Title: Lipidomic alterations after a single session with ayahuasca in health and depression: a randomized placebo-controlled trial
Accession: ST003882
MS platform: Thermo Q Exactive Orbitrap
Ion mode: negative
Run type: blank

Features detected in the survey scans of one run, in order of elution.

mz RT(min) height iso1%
215.1653 4.28 7.6e4 -
550.8399 4.28 6.3e4 -
125.9001 4.29 1.3e5 -
122.0329 4.29 9.1e4 -
257.1398 4.29 8.5e4 -
173.0455 4.29 6.2e4 -
145.0870 4.30 9.4e4 -
122.0248 4.30 7.0e4 -
213.1136 4.30 6.8e4 -
444.8638 4.32 8.0e4 -
257.1031 4.32 7.6e4 -
111.0201 4.32 7.0e4 -
299.1498 4.32 6.8e4 -
285.2074 4.32 6.1e4 -
149.0608 4.35 9.0e4 -
615.3238 4.37 8.0e4 -
381.0328 4.37 7.4e4 -
307.9932 4.38 2.7e5 -
141.0112 4.38 2.3e5 -
217.0208 4.38 6.2e4 -
169.0170 4.39 7.7e4 -
358.9516 4.40 1.1e5 -
361.0121 4.40 1.0e5 -
225.1132 4.40 6.6e4 -
355.0107 4.42 1.0e5 -
257.2397 4.42 8.6e4 -
507.3543 4.42 6.5e4 -
194.9400 4.42 6.2e4 -
251.1482 4.43 7.7e4 -
167.0715 4.43 7.5e4 -
172.1062 4.43 6.7e4 -
243.1602 4.44 8.3e4 -
618.2988 4.46 7.4e4 -
331.1764 4.46 6.7e4 -
225.7961 4.46 6.4e4 -
182.0458 4.46 6.3e4 -
283.1916 4.48 7.5e4 -
274.8797 4.48 6.1e4 -
550.8398 4.49 8.0e4 -
375.1662 4.49 7.0e4 -
387.2026 4.50 8.3e4 -
241.1446 4.50 8.2e4 -
225.1134 4.50 6.9e4 -
125.9001 4.51 1.3e5 -
229.1443 4.51 7.9e4 -
171.0664 4.51 7.6e4 -
472.9172 4.51 6.8e4 -
293.9455 4.51 6.4e4 -
161.0455 4.53 9.3e4 -
418.9130 4.53 9.1e4 -
183.0330 4.53 6.8e4 -
123.0565 4.53 6.5e4 -
141.0112 4.54 2.6e5 -
146.9598 4.54 1.3e5 -
217.0862 4.54 1.1e5 -
258.9164 4.54 7.1e4 -
490.2506 4.54 7.0e4 -
410.1623 4.55 6.9e4 -
332.8839 4.56 9.9e4 -
452.0727 4.56 7.3e4 -
300.0809 4.58 1.1e5 -
216.9853 4.58 6.9e4 -
547.3110 4.58 6.3e4 -
320.9970 4.59 6.3e4 -
223.0280 4.59 6.2e4 -
396.1465 4.60 6.8e4 -
140.9722 4.61 1.4e5 -
216.9183 4.61 1.3e5 -
285.2074 4.61 8.6e4 -
165.0558 4.61 7.3e4 -
145.0870 4.61 6.9e4 -
146.9185 4.61 6.5e4 -
231.0874 4.61 6.4e4 -
136.9361 4.61 6.4e4 -
184.0979 4.61 6.1e4 -
141.0623 4.64 1.3e5 -
229.0447 4.64 9.4e4 -
572.8049 4.65 8.8e4 -
147.0134 4.65 7.4e4 -
113.0245 4.65 6.4e4 -
116.0799 4.65 6.2e4 -
301.1294 4.65 6.1e4 -
415.2337 4.66 9.3e4 -
327.2540 4.66 7.5e4 -
419.2285 4.66 6.3e4 -
396.8764 4.67 7.6e4 -
407.2652 4.67 7.3e4 -
179.0714 4.67 7.3e4 -
172.1062 4.67 7.2e4 -
451.8753 4.67 7.0e4 -
375.2753 4.70 1.2e5 -
215.1652 4.71 7.2e4 -
156.9515 4.71 6.6e4 -
403.1972 4.71 6.6e4 -
376.9437 4.71 6.2e4 -
153.0921 4.72 6.3e4 -
301.0778 4.74 9.4e4 -
129.0194 4.74 8.5e4 -
286.9509 4.74 7.3e4 -
123.0564 4.74 6.8e4 -
